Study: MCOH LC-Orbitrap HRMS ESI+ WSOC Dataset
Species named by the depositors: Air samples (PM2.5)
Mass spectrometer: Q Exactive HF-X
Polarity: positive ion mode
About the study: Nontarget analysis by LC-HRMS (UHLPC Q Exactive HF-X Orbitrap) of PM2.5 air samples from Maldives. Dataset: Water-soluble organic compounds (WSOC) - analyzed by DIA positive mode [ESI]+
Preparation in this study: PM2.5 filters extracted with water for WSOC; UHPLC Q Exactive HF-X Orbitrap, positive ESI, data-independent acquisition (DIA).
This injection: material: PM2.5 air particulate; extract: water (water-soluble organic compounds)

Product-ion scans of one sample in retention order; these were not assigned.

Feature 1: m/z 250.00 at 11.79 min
[x=59.0494; intensity=100 | x=59.0606; intensity=79 | x=91.0594; intensity=55 | x=95.0534; intensity=32 | x=79.0590; intensity=31 | x=65.0387; intensity=28 | x=133.0283; intensity=26 | x=115.0542; intensity=26 | x=107.0867; intensity=23 | x=77.0409; intensity=21 | x=53.0389; intensity=21 | x=95.0898; intensity=20 | x=93.0741; intensity=20 | x=121.1011; intensity=19 | x=81.0772; intensity=19 | x=105.0711; intensity=18 | x=55.0545; intensity=18 | x=67.0543; intensity=18]

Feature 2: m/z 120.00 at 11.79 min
[x=108.0819; intensity=100 | x=60.0446; intensity=39 | x=91.0594; intensity=35 | x=67.0543; intensity=31 | x=79.0590; intensity=27 | x=58.0654; intensity=26 | x=55.0545; intensity=25 | x=65.0387; intensity=22 | x=81.0772; intensity=21 | x=59.0732; intensity=20 | x=93.0615; intensity=18 | x=118.0862; intensity=15 | x=105.0711; intensity=14 | x=110.0600; intensity=13 | x=95.0534; intensity=12 | x=53.0389; intensity=11 | x=50.0155; intensity=11 | x=100.0791; intensity=11]

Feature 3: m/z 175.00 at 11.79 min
[x=156.0879; intensity=100 | x=83.0930; intensity=94 | x=55.0545; intensity=67 | x=100.1154; intensity=55 | x=69.0084; intensity=43 | x=91.0594; intensity=41 | x=81.0772; intensity=38 | x=65.0387; intensity=32 | x=86.0417; intensity=30 | x=105.0711; intensity=28 | x=79.0590; intensity=27 | x=93.0741; intensity=26 | x=114.0662; intensity=25 | x=95.0898; intensity=24 | x=107.0867; intensity=23 | x=95.0534; intensity=22 | x=67.0543; intensity=22 | x=121.1012; intensity=22]

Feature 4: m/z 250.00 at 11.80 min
[x=59.0493; intensity=100 | x=59.0606; intensity=88 | x=91.0593; intensity=62 | x=133.0283; intensity=40 | x=95.0534; intensity=40 | x=79.0590; intensity=35 | x=153.1021; intensity=32 | x=115.0542; intensity=30 | x=65.0387; intensity=30 | x=107.0867; intensity=29 | x=81.0772; intensity=25 | x=53.0389; intensity=25 | x=121.1011; intensity=25 | x=77.0408; intensity=25 | x=93.0741; intensity=24 | x=67.0543; intensity=23 | x=95.0898; intensity=23 | x=105.0710; intensity=22]

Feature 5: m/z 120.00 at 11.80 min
[x=108.0819; intensity=100 | x=60.0446; intensity=36 | x=91.0593; intensity=36 | x=67.0543; intensity=28 | x=79.0590; intensity=25 | x=55.0545; intensity=24 | x=58.0653; intensity=24 | x=65.0387; intensity=23 | x=81.0772; intensity=19 | x=93.0615; intensity=19 | x=59.0732; intensity=18 | x=105.0710; intensity=14 | x=118.0862; intensity=14 | x=110.0599; intensity=13 | x=95.0534; intensity=13 | x=100.0790; intensity=12 | x=51.0232; intensity=12 | x=53.0389; intensity=11]

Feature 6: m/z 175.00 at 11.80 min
[x=156.0879; intensity=100 | x=83.0930; intensity=72 | x=55.0545; intensity=54 | x=100.1154; intensity=43 | x=69.0084; intensity=37 | x=91.0594; intensity=36 | x=81.0772; intensity=35 | x=105.0711; intensity=31 | x=93.0741; intensity=27 | x=86.0417; intensity=27 | x=95.0898; intensity=25 | x=65.0387; intensity=24 | x=114.0662; intensity=24 | x=107.0867; intensity=24 | x=79.0590; intensity=23 | x=121.1012; intensity=22 | x=67.0543; intensity=21 | x=95.0534; intensity=21]

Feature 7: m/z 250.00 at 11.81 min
[x=59.0606; intensity=100 | x=59.0494; intensity=96 | x=91.0594; intensity=61 | x=153.1022; intensity=59 | x=133.0283; intensity=46 | x=95.0534; intensity=41 | x=79.0590; intensity=37 | x=65.0387; intensity=33 | x=107.0867; intensity=32 | x=115.0542; intensity=31 | x=53.0389; intensity=30 | x=121.1012; intensity=30 | x=77.0409; intensity=28 | x=81.0772; intensity=27 | x=93.0741; intensity=27 | x=113.0709; intensity=26 | x=95.0898; intensity=26 | x=55.0545; intensity=25]

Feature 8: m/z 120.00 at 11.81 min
[x=108.0819; intensity=100 | x=60.0446; intensity=35 | x=91.0594; intensity=33 | x=67.0543; intensity=28 | x=79.0590; intensity=25 | x=58.0654; intensity=24 | x=55.0545; intensity=23 | x=65.0387; intensity=22 | x=59.0732; intensity=20 | x=93.0615; intensity=19 | x=81.0772; intensity=18 | x=118.0862; intensity=15 | x=110.0600; intensity=13 | x=105.0711; intensity=12 | x=95.0534; intensity=12 | x=53.0389; intensity=12 | x=100.0790; intensity=11 | x=51.0233; intensity=10]

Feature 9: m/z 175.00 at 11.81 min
[x=156.0879; intensity=100 | x=83.0930; intensity=77 | x=55.0545; intensity=56 | x=100.1154; intensity=46 | x=91.0594; intensity=45 | x=69.0084; intensity=38 | x=81.0772; intensity=37 | x=105.0711; intensity=32 | x=86.0417; intensity=30 | x=107.0867; intensity=29 | x=65.0387; intensity=28 | x=93.0741; intensity=27 | x=95.0898; intensity=27 | x=79.0590; intensity=26 | x=95.0534; intensity=25 | x=114.0662; intensity=25 | x=67.0543; intensity=23 | x=121.1011; intensity=23]

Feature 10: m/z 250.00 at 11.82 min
[x=59.0606; intensity=100 | x=59.0494; intensity=90 | x=153.1022; intensity=83 | x=91.0594; intensity=71 | x=95.0534; intensity=46 | x=79.0590; intensity=41 | x=65.0387; intensity=40 | x=133.0284; intensity=39 | x=113.0709; intensity=39 | x=115.0542; intensity=36 | x=121.1012; intensity=33 | x=107.0867; intensity=32 | x=77.0409; intensity=31 | x=55.0545; intensity=31 | x=81.0772; intensity=31 | x=53.0389; intensity=30 | x=70.0652; intensity=28 | x=95.0898; intensity=28]

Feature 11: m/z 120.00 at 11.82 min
[x=108.0819; intensity=100 | x=60.0446; intensity=36 | x=91.0594; intensity=32 | x=67.0543; intensity=28 | x=58.0654; intensity=28 | x=79.0590; intensity=27 | x=65.0387; intensity=22 | x=55.0545; intensity=22 | x=59.0732; intensity=21 | x=81.0772; intensity=19 | x=93.0615; intensity=18 | x=118.0862; intensity=16 | x=105.0711; intensity=14 | x=110.0600; intensity=13 | x=53.0389; intensity=12 | x=51.0233; intensity=12 | x=50.0155; intensity=11 | x=95.0534; intensity=11]

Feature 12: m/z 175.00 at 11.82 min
[x=156.0879; intensity=100 | x=83.0930; intensity=99 | x=55.0545; intensity=71 | x=100.1154; intensity=55 | x=91.0594; intensity=50 | x=81.0772; intensity=42 | x=69.0084; intensity=38 | x=105.0711; intensity=38 | x=65.0387; intensity=33 | x=79.0590; intensity=33 | x=93.0741; intensity=33 | x=107.0867; intensity=32 | x=95.0898; intensity=30 | x=86.0417; intensity=29 | x=95.0534; intensity=28 | x=67.0543; intensity=26 | x=121.1012; intensity=25 | x=109.1012; intensity=24]
